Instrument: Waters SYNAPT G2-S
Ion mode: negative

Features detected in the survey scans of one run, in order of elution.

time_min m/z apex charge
0.27 250.244 1.6e2 -
0.27 789.226 1.1e2 -
0.32 327.250 1.6e2 -
0.42 441.408 2.0e2 -
0.42 85.049 1.5e2 -
0.55 145.060 1.5e2 -
0.60 323.120 1.6e2 -
0.60 134.057 1.3e2 -
0.65 363.211 2.7e2 -
0.65 353.133 2.6e2 -
0.65 164.904 2.5e2 -
0.65 270.207 2.0e2 -
0.65 196.908 1.9e2 -
0.65 275.089 1.5e2 -
0.65 295.225 1.5e2 -
0.65 240.030 1.3e2 -
0.65 87.020 1.2e2 -
0.70 724.451 2.4e2 -
0.70 166.934 1.9e2 -
0.70 612.277 1.7e2 -
0.70 160.984 1.6e2 -
0.70 171.110 1.5e2 -
0.70 251.131 1.5e2 -
0.70 792.432 1.4e2 -
0.70 251.096 1.4e2 -
0.70 354.210 1.3e2 -
0.70 169.095 1.2e2 -
0.75 160.901 2.5e2 -
0.75 209.088 1.8e2 -
0.75 395.245 1.6e2 -
0.75 443.282 1.4e2 -
0.75 475.150 1.3e2 -
0.75 215.134 1.3e2 -
0.75 461.139 1.3e2 -
0.75 117.930 1.3e2 -
0.81 1064.553 2.6e2 -
0.81 228.802 1.7e2 -
0.81 299.147 1.7e2 -
0.81 455.122 1.6e2 -
0.81 190.019 1.6e2 -
0.81 310.925 1.5e2 -
0.81 181.023 1.4e2 -
0.81 84.951 1.4e2 -
0.81 437.176 1.3e2 -
0.81 201.828 1.3e2 -
0.81 154.071 1.2e2 -
0.81 202.036 1.2e2 -
0.86 323.162 2.3e2 -
0.86 313.169 2.2e2 -
0.86 337.173 2.0e2 -
0.86 244.006 1.4e2 -
0.86 208.993 1.3e2 -
0.86 1032.487 1.3e2 -
0.86 485.324 1.2e2 -
0.86 245.087 1.2e2 -
0.91 161.021 3.1e2 -
0.91 136.993 1.8e2 -
0.91 179.886 1.8e2 -
0.91 409.174 1.8e2 -
0.91 410.155 1.7e2 -
0.91 158.901 1.6e2 -
0.91 234.937 1.6e2 -
0.91 322.208 1.5e2 -
0.91 365.226 1.2e2 -
0.96 197.968 2.9e2 -
0.96 408.176 2.2e2 -
0.96 186.051 2.2e2 -
0.96 229.148 2.1e2 -
0.96 225.081 1.4e2 -
0.96 305.173 1.4e2 -
0.96 395.229 1.2e2 -
0.96 189.065 1.2e2 -
0.96 113.937 1.1e2 -
1.04 180.999 2.0e2 -
1.04 361.157 1.9e2 -
1.04 297.016 1.9e2 -
1.04 391.240 1.7e2 -
1.04 301.161 1.4e2 -
1.04 295.184 1.2e2 -
1.09 180.919 1.9e2 -
1.09 182.016 1.8e2 -
1.09 224.061 1.6e2 -
1.09 217.115 1.5e2 -
1.09 397.144 1.4e2 -
1.09 263.132 1.2e2 -
1.09 497.311 1.2e2 -
1.09 338.118 1.1e2 -
1.14 741.446 2.6e2 -
1.14 315.189 2.0e2 -
1.14 223.103 1.4e2 -
1.14 320.997 1.3e2 -
1.14 395.251 1.3e2 -
1.14 291.086 1.3e2 -
1.14 180.073 1.1e2 -
1.14 412.179 9.7e1 -
1.19 244.972 1.8e2 -
1.19 457.296 1.6e2 -
1.19 159.074 1.6e2 -
1.19 185.088 1.3e2 -
1.19 143.962 1.3e2 -
1.24 200.021 2.1e2 -
1.24 85.016 2.1e2 -
1.24 249.151 1.6e2 -
1.24 313.236 1.4e2 -
1.24 282.250 1.2e2 -
1.24 401.109 1.2e2 -
1.24 286.143 1.2e2 -
1.24 383.138 1.2e2 -
1.29 259.037 3.1e2 -
1.29 410.146 2.9e2 -
1.29 178.822 1.7e2 -
1.29 280.964 1.5e2 -
1.34 118.977 2.2e2 -
1.34 210.046 2.1e2 -
1.34 186.120 2.0e2 -
1.34 181.017 1.9e2 -
1.34 195.146 1.7e2 -
1.34 199.031 1.7e2 -
1.34 443.285 1.6e2 -
1.34 323.118 1.6e2 -
1.34 257.175 1.5e2 -
1.34 197.026 1.5e2 -
1.34 369.165 1.3e2 -
1.34 378.146 1.3e2 -
1.34 237.083 1.2e2 -
1.39 242.084 2.2e2 -
1.39 267.148 2.0e2 -
1.39 716.427 2.0e2 -
1.39 281.139 1.9e2 -
1.39 270.210 1.6e2 -
1.39 143.998 1.5e2 -
1.39 488.286 1.5e2 -
1.39 1065.557 1.3e2 -
1.39 193.094 1.3e2 -
1.39 128.938 1.2e2 -
1.39 585.330 1.2e2 -
1.44 287.220 1.9e2 -
1.44 310.928 1.9e2 -
1.44 239.032 1.7e2 -
1.44 208.030 1.5e2 -
1.44 308.146 1.3e2 -
1.44 485.195 9.6e1 -
1.52 441.281 1.8e2 -
1.52 240.029 1.8e2 -
1.52 489.277 1.2e2 -
1.57 171.074 1.7e2 -
1.57 196.068 1.6e2 -
1.62 343.205 2.1e2 -
1.62 204.962 1.9e2 -
1.62 151.049 1.8e2 -
1.62 382.165 1.7e2 -
1.62 154.072 1.6e2 -
1.62 285.169 1.6e2 -
1.62 283.190 1.6e2 -
1.62 409.246 1.4e2 -
1.62 135.055 1.4e2 -
1.62 295.183 1.3e2 -
1.62 269.175 1.3e2 -
1.62 554.234 1.2e2 -
1.67 152.044 2.3e2 -
1.67 395.246 1.8e2 -
1.67 316.733 1.6e2 -
1.67 138.113 1.6e2 -
1.67 620.974 1.1e2 -
1.67 173.038 1.0e2 -
1.72 206.053 1.9e2 -
1.72 515.301 1.8e2 -
1.72 207.046 1.8e2 -
1.72 182.881 1.8e2 -
1.72 186.936 1.8e2 -
1.72 117.939 1.6e2 -
1.72 200.021 1.4e2 -
1.72 209.019 1.2e2 -
1.72 788.912 1.2e2 -
1.72 354.198 1.2e2 -
1.77 195.072 2.2e2 -
1.77 391.239 2.1e2 -
1.77 215.038 1.3e2 -
1.77 253.084 1.3e2 -
1.82 514.296 2.4e2 -
1.82 350.116 2.2e2 -
1.82 275.089 2.1e2 -
1.82 440.173 1.8e2 -
1.82 412.174 1.5e2 -
1.82 485.325 1.4e2 -
1.82 306.072 1.4e2 -
1.82 377.075 1.2e2 -
1.87 119.003 2.0e2 -
1.87 225.153 1.6e2 -
1.87 297.019 1.6e2 -
1.87 339.246 1.5e2 -
1.87 255.198 1.4e2 -
1.87 182.053 1.2e2 -
1.92 197.998 2.6e2 -
1.92 313.099 2.5e2 -
1.92 176.967 2.0e2 -
1.92 310.923 2.0e2 -
1.92 357.150 2.0e2 -
1.92 380.148 1.9e2 -
1.92 792.430 1.7e2 -
1.92 292.946 1.5e2 -
1.92 144.992 1.5e2 -
1.92 244.971 1.4e2 -
1.92 270.989 1.3e2 -
2.00 209.089 1.8e2 -
2.00 185.017 1.8e2 -
2.00 612.272 1.7e2 -
2.00 257.212 1.7e2 -
2.00 279.126 1.4e2 -
2.00 235.139 1.4e2 -
2.00 441.182 1.4e2 -
2.00 738.428 1.3e2 -
2.00 255.160 1.0e2 -
2.05 114.999 2.8e2 -
2.05 357.155 2.0e2 -
2.05 437.179 1.8e2 -
2.05 383.132 1.4e2 -
2.05 395.159 1.4e2 -
2.05 401.110 1.4e2 -
2.05 300.258 1.3e2 -
2.05 233.050 1.1e2 -
2.05 130.994 1.0e2 -
2.10 348.945 3.0e2 -
2.10 229.956 2.4e2 -
2.10 351.180 1.8e2 -
2.10 136.994 1.6e2 -
2.10 172.955 1.5e2 -
2.10 197.027 1.5e2 -
2.10 409.129 1.2e2 -
2.15 181.058 2.4e2 -
2.15 410.149 2.2e2 -
2.15 186.120 2.0e2 -
2.15 211.138 1.5e2 -
2.15 224.060 1.4e2 -
2.15 249.037 1.3e2 -
2.15 239.067 1.3e2 -
2.20 353.155 2.1e2 -
2.20 473.257 2.1e2 -
2.20 235.068 1.9e2 -
2.20 200.021 1.9e2 -
2.20 189.064 1.7e2 -
2.20 237.045 1.7e2 -
2.20 354.140 1.6e2 -
2.20 253.078 1.6e2 -
2.20 443.287 1.5e2 -
2.20 369.163 1.5e2 -
2.20 129.028 1.5e2 -
2.20 251.131 1.3e2 -
2.25 344.127 1.6e2 -
2.25 282.096 1.5e2 -
2.25 261.068 1.5e2 -
2.30 209.054 2.4e2 -
2.30 323.162 2.1e2 -
2.30 282.250 1.7e2 -
2.30 208.030 1.4e2 -
2.30 411.225 1.2e2 -
2.35 223.011 3.1e2 -
2.35 124.051 2.2e2 -
2.35 153.982 2.0e2 -
2.35 337.230 1.8e2 -
2.35 324.985 1.5e2 -
2.35 327.257 1.5e2 -
2.35 251.166 1.4e2 -
2.40 311.218 1.9e2 -
2.40 119.003 1.7e2 -
2.40 219.107 1.5e2 -
2.48 227.132 2.4e2 -
2.48 942.562 2.3e2 -
2.48 270.207 2.1e2 -
2.48 485.257 1.9e2 -
2.48 287.147 1.7e2 -
2.48 298.955 1.6e2 -
2.48 322.208 1.6e2 -
2.48 134.057 1.6e2 -
2.48 367.273 1.2e2 -
2.53 253.083 2.1e2 -
2.53 283.189 2.0e2 -
2.53 365.226 1.8e2 -
2.53 565.288 1.7e2 -
2.53 413.207 1.6e2 -
2.58 168.038 2.6e2 -
2.58 515.301 2.3e2 -
2.58 409.130 1.9e2 -
2.58 451.193 1.3e2 -
2.63 737.429 2.6e2 -
2.63 254.042 1.8e2 -
2.63 263.130 1.7e2 -
2.63 134.057 1.6e2 -
2.63 207.047 1.4e2 -
2.68 229.093 2.2e2 -
2.68 238.075 2.1e2 -
2.68 469.136 2.0e2 -
2.68 180.920 1.9e2 -
2.68 233.052 1.6e2 -
2.68 285.169 1.3e2 -
2.68 405.177 1.3e2 -
2.68 255.124 1.2e2 -
2.68 355.275 1.0e2 -
2.74 310.925 1.9e2 -
2.74 354.137 1.6e2 -
2.74 325.139 1.6e2 -
2.74 378.143 1.5e2 -
2.74 350.117 1.5e2 -
2.74 377.156 1.4e2 -
2.74 503.295 1.1e2 -
2.74 139.033 1.1e2 -
2.79 788.912 2.3e2 -
2.79 308.151 1.7e2 -
2.79 179.889 1.6e2 -
2.79 119.003 1.5e2 -
2.79 554.233 1.5e2 -
2.79 244.008 1.4e2 -
2.79 439.254 1.2e2 -
2.79 194.912 1.1e2 -
2.84 379.169 2.0e2 -
2.84 269.176 1.8e2 -
2.84 142.990 1.7e2 -
2.84 237.116 1.6e2 -
2.84 97.943 1.5e2 -
2.84 467.285 1.1e2 -
2.84 228.802 1.0e2 -
2.89 285.205 2.4e2 -
2.89 716.420 2.3e2 -
2.89 183.012 1.9e2 -
2.89 397.147 1.5e2 -
2.89 374.123 1.5e2 -
2.89 249.117 1.5e2 -
2.89 471.309 1.4e2 -
2.89 402.151 1.4e2 -
2.89 173.038 1.1e2 -
2.89 280.162 1.0e2 -
2.97 229.148 2.1e2 -
2.97 280.964 2.0e2 -
2.97 217.115 1.6e2 -
2.97 331.115 1.5e2 -
2.97 117.930 1.4e2 -
2.97 225.083 1.3e2 -
2.97 281.102 1.2e2 -
3.02 227.132 2.5e2 -
3.02 224.060 2.4e2 -
3.02 251.096 2.4e2 -
3.02 193.095 1.9e2 -
3.02 281.174 1.5e2 -
3.02 437.179 1.5e2 -
3.02 579.208 1.2e2 -
3.02 130.993 1.2e2 -
3.07 387.101 2.1e2 -
3.07 345.128 1.7e2 -
3.07 363.102 1.3e2 -
3.07 222.045 1.2e2 -
3.12 162.991 2.4e2 -
3.12 257.139 1.4e2 -
3.12 237.084 1.2e2 -
3.17 369.162 1.9e2 -
3.17 255.161 1.6e2 -
3.17 199.983 1.2e2 -
3.22 178.958 1.9e2 -
3.22 295.175 1.8e2 -
3.22 159.075 1.7e2 -
3.22 209.052 1.4e2 -
3.27 425.240 2.5e2 -
3.27 441.182 2.1e2 -
3.27 565.289 1.6e2 -
3.27 181.016 1.6e2 -
3.27 196.990 1.4e2 -
3.32 737.427 2.9e2 1
3.32 295.154 2.1e2 -
3.32 308.147 1.8e2 -
3.32 287.184 1.7e2 -
3.32 290.139 1.6e2 -
3.32 239.095 1.4e2 -
3.32 267.233 1.3e2 -
3.37 354.142 1.6e2 -
3.37 145.060 1.5e2 -
3.37 405.177 1.2e2 -
3.37 187.140 1.1e2 -
3.45 337.178 3.0e2 -
3.45 387.102 2.4e2 -
3.45 554.230 2.3e2 -
3.45 374.120 2.0e2 -
3.45 413.177 2.0e2 -
3.45 1065.564 1.8e2 -
3.45 323.117 1.6e2 -
3.45 301.162 1.4e2 -
3.50 180.121 3.1e2 -
3.50 251.167 1.9e2 -
3.50 455.124 1.7e2 -
3.50 1032.489 1.7e2 -
3.50 263.165 1.7e2 -
3.50 183.109 1.6e2 -
3.50 199.103 1.5e2 -
3.50 451.193 1.4e2 -
3.50 227.169 1.4e2 -
3.50 214.056 1.1e2 -
3.55 313.100 3.1e2 -
3.55 287.221 2.6e2 -
3.55 475.151 2.5e2 -
3.55 666.013 2.3e2 -
3.55 383.134 2.2e2 -
3.55 471.311 1.8e2 -
